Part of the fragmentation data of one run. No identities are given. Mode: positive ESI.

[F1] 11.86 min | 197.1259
80.9365 <55>
98.0550 <127>
100.0670 <98>
124.1066 <91>
137.0715 <114>
141.1357 <55>
154.0632 <62>
172.9747 <49>
197.1229 <999>

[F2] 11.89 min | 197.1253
86.0573 <125>
98.0503 <99>
100.0575 <128>
120.0782 <79>
126.0581 <128>
154.0668 <161>
180.1324 <43>
197.1283 <999>

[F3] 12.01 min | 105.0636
79.0438 <35>
103.0513 <40>
105.0630 <999>

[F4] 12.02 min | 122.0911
103.0529 <27>
105.0642 <999>
106.0682 <204>
122.0900 <268>

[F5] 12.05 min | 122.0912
79.0466 <64>
103.0479 <36>
105.0633 <999>
106.0683 <94>
106.9346 <22>
122.0917 <322>

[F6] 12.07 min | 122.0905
98.0000 <62>
99.9424 <46>
105.0632 <999>
106.0417 <70>
106.0671 <142>
106.8586 <53>
122.0898 <353>

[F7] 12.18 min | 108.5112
77.9901 <91>
86.9967 <999>
90.8947 <77>
96.0036 <547>
97.0018 <91>
98.0078 <135>
99.9448 <91>
105.0095 <139>
106.0108 <95>

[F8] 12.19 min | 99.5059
86.9982 <519>
87.9946 <284>
90.9319 <85>
96.0035 <819>
97.0034 <999>
98.0000 <82>

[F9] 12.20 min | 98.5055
74.9907 <96>
77.9911 <68>
85.9982 <65>
86.9960 <509>
87.0516 <102>
88.0016 <34>
92.8861 <96>
95.0028 <87>
96.0023 <999>
97.0036 <487>

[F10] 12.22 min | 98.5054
77.9867 <39>
85.9986 <74>
86.9959 <999>
96.0033 <824>
97.0016 <412>

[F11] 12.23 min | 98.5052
77.9897 <90>
86.9970 <999>
87.0475 <110>
87.9965 <180>
88.9968 <84>
90.9424 <32>
92.9800 <22>
96.0021 <979>
96.0661 <36>
96.1117 <78>
97.0024 <448>

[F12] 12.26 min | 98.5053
74.9261 <22>
77.9984 <52>
85.9990 <43>
86.9969 <743>
87.1221 <24>
90.9398 <42>
95.0044 <52>
96.0022 <999>
97.0015 <166>

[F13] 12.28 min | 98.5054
77.9913 <25>
86.0007 <49>
86.9971 <682>
87.9976 <21>
88.0154 <21>
90.9423 <54>
95.0013 <43>
95.9452 <22>
96.0030 <999>
97.0021 <114>

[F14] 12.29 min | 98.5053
77.9936 <58>
82.9857 <26>
85.9975 <54>
86.9964 <733>
87.9958 <57>
90.9419 <32>
95.0026 <53>
96.0031 <999>
97.0031 <120>

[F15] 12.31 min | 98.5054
76.9941 <23>
77.9919 <39>
85.9988 <28>
86.9956 <805>
87.1021 <35>
87.9973 <32>
95.0064 <44>
96.0028 <999>
97.0009 <37>

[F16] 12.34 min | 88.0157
85.5130 <999>
86.0000 <811>

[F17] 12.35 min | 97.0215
80.0008 <82>
82.9909 <149>
86.9960 <999>
90.9416 <113>

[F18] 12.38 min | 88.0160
85.9999 <999>

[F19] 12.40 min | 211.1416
98.0497 <98>
98.9755 <147>
113.9565 <62>
131.9248 <65>
137.0664 <88>
148.9349 <72>
153.0594 <111>
154.0896 <111>
164.9866 <72>
165.0055 <43>
168.1343 <98>
183.1436 <72>
186.8655 <46>
187.1142 <65>
200.9207 <180>
201.0443 <88>
202.9113 <52>
211.1400 <999>

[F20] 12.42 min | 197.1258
84.9504 <175>
98.0573 <130>
124.0908 <106>
142.1274 <82>
142.9487 <45>
146.9932 <77>
149.9546 <53>
155.1026 <65>
161.9921 <90>
168.9959 <98>
169.1019 <98>
169.1247 <65>
170.0272 <106>
170.1293 <77>
179.0049 <69>
197.1273 <999>

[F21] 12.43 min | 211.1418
84.9528 <147>
86.0885 <288>
90.8600 <78>
90.8972 <78>
139.1355 <122>
147.9886 <103>
154.0651 <147>
155.1531 <94>
162.0102 <78>
183.0170 <100>
183.1404 <150>
185.1610 <85>
188.0207 <88>
189.0834 <85>
194.1189 <72>
197.1271 <85>
206.0430 <106>
211.1425 <999>

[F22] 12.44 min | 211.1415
84.9524 <182>
86.0894 <79>
98.0523 <119>
110.0536 <77>
120.9745 <79>
131.9193 <86>
137.9576 <37>
138.1215 <30>
139.9865 <49>
143.9923 <49>
149.0119 <49>
152.9235 <30>
152.9808 <56>
168.9429 <58>
173.9819 <63>
183.1431 <96>
206.0339 <131>
211.1413 <999>

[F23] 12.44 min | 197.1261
98.0523 <101>
114.9664 <61>
124.1087 <101>
153.0276 <63>
154.0677 <41>
154.9878 <61>
156.0882 <72>
157.9955 <65>
162.9510 <63>
169.1321 <52>
180.1015 <90>
197.1272 <999>

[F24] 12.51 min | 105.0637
79.0478 <237>
90.0138 <72>
93.0158 <118>
95.0392 <58>
103.0450 <92>
105.0636 <999>

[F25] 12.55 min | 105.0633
79.0465 <130>
86.9966 <33>
93.0011 <50>
97.0022 <43>
102.0986 <23>
103.0464 <33>
105.0633 <999>

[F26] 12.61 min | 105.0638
79.0460 <136>
99.0154 <57>
103.0462 <144>
105.0634 <999>

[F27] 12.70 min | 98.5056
86.4977 <67>
86.9961 <722>
96.0028 <999>
98.5049 <215>

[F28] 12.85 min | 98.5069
86.0019 <97>
86.9974 <999>
95.0067 <93>
96.0032 <305>

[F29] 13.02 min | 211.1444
86.0926 <73>
98.0593 <24>
108.0362 <20>
114.0866 <37>
127.0833 <28>
144.0076 <31>
154.0705 <79>
155.0835 <57>
155.1485 <24>
165.9848 <28>
183.0242 <42>
183.0673 <36>
183.1534 <105>
186.9647 <36>
187.0470 <28>
205.0296 <34>
207.0314 <41>
211.1458 <999>

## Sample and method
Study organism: Homo sapiens
Instrument: maXis
Study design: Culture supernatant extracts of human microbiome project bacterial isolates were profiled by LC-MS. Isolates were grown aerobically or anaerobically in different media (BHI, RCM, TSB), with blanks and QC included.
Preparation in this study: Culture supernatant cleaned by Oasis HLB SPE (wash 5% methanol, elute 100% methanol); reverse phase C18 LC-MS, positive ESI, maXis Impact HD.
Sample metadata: setting: aerobic; material: culture supernatant; strain: Staphylococcus epidermidis NIH05001; medium: tryptic soy broth; method: C18 reverse phase, positive ESI, maXis Impact HD; extract: SPE, 100% methanol elution
Project: HMP cultures full set
Tags: bacteria, cultures, gut
Accession: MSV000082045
